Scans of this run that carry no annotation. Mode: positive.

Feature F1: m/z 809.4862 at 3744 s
(183.983 15)
(305.297 1)
(319.357 1)
(321.256 1)
(333.278 1)
(339.950 13)
(417.411 45)
(435.395 100)
(436.194 2)
(537.501 2)
(625.591 3)
(626.565 2)
(628.670 2)
(629.592 1)
(749.499 19)
(750.511 11)
(790.925 1)
(792.333 20)

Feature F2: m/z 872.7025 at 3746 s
(184.017 100)
(184.966 2)
(236.048 2)
(504.412 2)
(573.591 2)
(575.430 3)
(590.553 2)
(599.568 2)
(601.534 2)
(608.431 3)
(612.571 2)
(687.711 14)
(710.740 10)
(731.707 2)
(757.568 2)
(813.726 3)
(854.756 4)
(855.853 6)

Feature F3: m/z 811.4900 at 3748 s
(184.045 50)
(340.008 14)
(342.013 10)
(417.432 42)
(418.485 26)
(419.438 40)
(435.451 96)
(436.463 62)
(437.446 100)
(537.563 9)
(626.555 10)
(630.654 47)
(631.679 34)
(648.686 17)
(649.693 13)
(751.533 56)
(752.635 38)
(794.287 53)

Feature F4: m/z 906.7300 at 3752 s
(183.994 100)
(185.067 6)
(283.026 4)
(286.973 6)
(579.664 3)
(594.662 6)
(605.707 6)
(607.544 5)
(646.563 6)
(723.766 4)
(770.662 12)
(819.567 4)
(821.515 4)
(847.710 15)
(879.134 7)
(888.588 15)
(889.566 8)
(906.736 84)

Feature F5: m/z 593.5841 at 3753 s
(113.102 12)
(127.059 17)
(141.155 29)
(155.067 31)
(169.124 26)
(183.126 40)
(197.186 33)
(211.170 30)
(225.179 23)
(239.125 28)
(281.225 64)
(297.238 46)
(309.310 37)
(319.319 58)
(337.286 100)
(575.483 24)
(585.152 60)
(593.576 53)

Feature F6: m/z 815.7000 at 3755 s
(184.015 100)
(185.073 2)
(339.259 3)
(340.285 2)
(392.274 8)
(393.256 5)
(420.306 3)
(421.315 2)
(423.360 2)
(424.369 3)
(476.406 16)
(477.397 18)
(630.582 10)
(653.684 3)
(674.614 2)
(756.596 2)
(797.711 27)
(798.688 3)

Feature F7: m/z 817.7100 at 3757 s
(184.022 100)
(184.988 6)
(186.023 1)
(632.607 8)
(676.697 10)
(757.568 1)
(758.587 2)
(798.670 2)
(799.736 13)

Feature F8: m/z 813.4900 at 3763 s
(183.994 100)
(207.928 14)
(342.015 8)
(418.432 14)
(419.409 23)
(420.432 7)
(435.431 11)
(436.439 35)
(437.445 52)
(438.445 13)
(439.416 9)
(627.545 13)
(628.562 91)
(725.573 8)
(726.601 7)
(753.567 14)
(795.662 33)
(796.585 16)

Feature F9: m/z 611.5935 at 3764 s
(255.185 10)
(269.206 8)
(281.167 10)
(283.256 63)
(284.247 43)
(298.308 11)
(299.348 8)
(307.306 22)
(312.350 11)
(313.314 11)
(339.417 12)
(355.026 85)
(356.067 90)
(357.080 40)
(555.386 8)
(593.638 100)
(594.728 15)
(595.849 11)

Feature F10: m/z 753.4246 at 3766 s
(339.965 10)
(361.294 41)
(362.239 26)
(364.231 17)
(365.242 12)
(379.379 65)
(389.255 6)
(390.324 11)
(391.292 4)
(392.269 100)
(393.263 88)
(612.551 16)
(694.585 4)
(709.560 4)
(710.511 5)
(734.754 5)
(735.628 44)
(736.449 23)

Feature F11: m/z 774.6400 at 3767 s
(184.003 100)
(184.985 4)
(385.235 5)
(390.240 16)
(510.496 2)
(520.568 2)
(589.549 3)
(633.582 15)
(731.534 9)
(732.588 2)
(756.554 4)
(757.506 2)

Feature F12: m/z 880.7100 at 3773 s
(184.022 100)
(185.033 2)
(283.099 3)
(286.989 4)
(579.568 9)
(594.553 3)
(607.585 6)
(621.565 14)
(697.708 3)
(739.788 15)
(749.691 2)
(793.643 5)
(794.601 2)
(820.627 5)
(821.688 29)
(837.714 4)
(862.789 6)
(863.672 6)

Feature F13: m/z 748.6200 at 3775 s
(184.003 100)
(184.986 10)
(185.986 3)
(266.253 3)
(359.303 2)
(364.209 87)
(364.859 3)
(385.251 36)
(390.212 6)
(508.258 1)
(510.469 2)
(520.540 4)
(563.623 6)
(605.622 2)
(606.646 3)
(607.556 24)
(705.477 3)
(730.533 17)

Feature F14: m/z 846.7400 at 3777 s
(183.995 100)
(185.006 13)
(236.010 3)
(547.525 2)
(549.535 3)
(575.589 5)
(661.642 44)
(667.588 3)
(705.702 8)
(722.720 2)
(731.554 5)
(732.628 2)
(787.639 6)
(788.639 2)
(827.882 2)
(828.766 14)
(829.641 6)
(846.751 8)

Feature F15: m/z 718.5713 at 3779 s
(184.003 100)
(184.929 2)
(478.321 4)
(480.493 1)
(577.534 51)
(700.691 4)
(701.620 1)

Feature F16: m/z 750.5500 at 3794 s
(184.021 7)
(185.106 2)
(266.327 3)
(359.257 8)
(361.261 17)
(364.225 100)
(365.236 8)
(366.255 3)
(386.257 3)
(387.258 44)
(390.263 64)
(391.270 2)
(392.279 26)
(609.555 12)
(626.563 4)
(707.547 4)
(732.549 33)
(733.349 2)

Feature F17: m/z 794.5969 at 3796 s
(184.043 100)
(264.233 5)
(495.462 4)
(521.566 10)
(522.560 5)
(523.495 15)
(535.530 5)
(549.546 7)
(611.601 3)
(614.781 10)
(648.748 3)
(653.605 71)
(670.742 6)
(735.607 26)
(736.639 3)
(738.652 3)
(776.620 5)
(777.647 3)

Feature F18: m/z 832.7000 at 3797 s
(184.033 100)
(185.020 20)
(185.980 4)
(370.994 11)
(448.415 2)
(550.619 8)
(561.582 5)
(633.696 3)
(647.607 5)
(670.788 4)
(690.736 3)
(691.705 27)
(706.563 6)
(745.510 5)
(773.500 14)
(774.480 6)
(814.789 7)
(815.784 5)

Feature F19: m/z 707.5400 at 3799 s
(184.022 100)
(184.997 19)
(186.037 2)
(561.613 2)
(566.706 1)
(581.455 2)
(583.560 2)
(651.505 1)
(688.787 2)
(689.732 65)
(690.676 2)

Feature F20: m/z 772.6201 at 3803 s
(183.999 100)
(185.101 2)
(194.928 1)
(433.284 2)
(459.237 2)
(460.299 1)
(504.376 3)
(508.448 1)
(578.574 2)
(600.512 2)
(629.637 1)
(631.587 20)
(649.632 2)
(713.547 3)
(729.489 10)
(730.558 2)
(754.479 3)
(755.535 3)

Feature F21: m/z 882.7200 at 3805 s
(184.000 100)
(184.986 4)
(283.011 6)
(286.987 6)
(306.017 5)
(581.629 3)
(600.568 3)
(601.500 3)
(621.590 4)
(622.522 18)
(623.474 15)
(741.805 8)
(795.610 9)
(797.726 5)
(823.651 11)
(839.790 4)
(864.429 6)
(865.571 10)

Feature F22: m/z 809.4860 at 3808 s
(184.030 10)
(319.379 2)
(333.377 1)
(339.977 11)
(347.337 1)
(417.419 44)
(435.432 100)
(436.091 3)
(452.527 2)
(537.592 2)
(625.585 2)
(626.628 2)
(684.750 4)
(685.738 3)
(749.545 12)
(750.500 8)
(791.053 1)
(792.339 17)

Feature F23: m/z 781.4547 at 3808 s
(183.995 8)
(339.958 15)
(389.358 43)
(392.334 9)
(393.264 6)
(407.378 100)
(420.334 5)
(421.386 5)
(509.445 8)
(510.467 10)
(521.433 5)
(627.630 5)
(640.630 7)
(656.678 8)
(657.615 4)
(721.499 17)
(722.487 17)
(764.267 35)

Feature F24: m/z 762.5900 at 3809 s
(184.010 100)
(185.009 25)
(186.010 10)
(378.317 4)
(385.301 1)
(577.536 40)
(621.597 7)
(744.454 2)

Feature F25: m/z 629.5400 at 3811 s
(163.152 3)
(175.056 2)
(201.145 2)
(203.149 2)
(267.216 6)
(269.238 2)
(270.157 2)
(271.203 8)
(289.198 7)
(327.245 3)
(341.277 100)
(342.275 38)
(343.282 24)
(345.244 23)
(555.504 3)
(573.615 3)
(611.438 5)
(612.436 3)

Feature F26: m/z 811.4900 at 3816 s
(184.044 97)
(185.004 12)
(417.487 14)
(435.446 34)
(436.487 22)
(437.490 34)
(537.526 14)
(538.563 13)
(626.621 24)
(627.640 14)
(630.668 76)
(631.674 53)
(648.695 38)
(649.662 22)
(751.589 100)
(752.587 73)
(793.804 22)
(794.580 18)

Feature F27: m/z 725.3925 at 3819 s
(266.304 3)
(333.300 10)
(340.025 8)
(351.323 37)
(361.226 22)
(362.257 29)
(364.228 100)
(365.236 89)
(440.518 2)
(542.545 4)
(601.508 8)
(627.623 10)
(666.506 84)
(669.553 2)
(682.475 7)
(706.828 11)
(707.724 46)
(708.446 16)

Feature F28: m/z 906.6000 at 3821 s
(184.016 100)
(559.583 7)
(577.601 12)
(579.581 20)
(594.527 13)
(605.651 13)
(607.614 24)
(631.662 29)
(645.748 12)
(646.566 47)
(651.642 13)
(723.803 9)
(770.698 33)
(821.712 13)
(847.026 12)
(847.778 98)
(888.689 22)
(889.812 47)

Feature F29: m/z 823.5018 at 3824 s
(184.011 25)
(292.323 3)
(339.887 12)
(431.442 51)
(449.437 100)
(523.485 5)
(549.493 7)
(550.503 6)
(551.524 9)
(552.513 6)
(577.545 3)
(642.672 6)
(643.735 3)
(682.641 5)
(763.551 5)
(764.672 5)
(805.899 11)
(806.662 13)

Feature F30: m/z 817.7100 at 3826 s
(184.008 100)
(184.946 6)
(521.599 2)
(522.540 2)
(546.463 3)
(547.467 1)
(548.586 3)
(550.500 1)
(572.506 2)
(574.619 1)
(576.576 2)
(632.628 10)
(676.721 8)
(758.545 4)
(759.646 2)
(782.798 2)
(799.737 13)
(800.729 11)

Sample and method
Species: Homo sapiens
MS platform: LTQ Orbitrap Velos
Preparation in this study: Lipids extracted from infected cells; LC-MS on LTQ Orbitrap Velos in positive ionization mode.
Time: 48 h post-infection
Material: cells
Strain: 2B4
Treatment: icSARS-CoV infection
Dose: MOI 5
Method: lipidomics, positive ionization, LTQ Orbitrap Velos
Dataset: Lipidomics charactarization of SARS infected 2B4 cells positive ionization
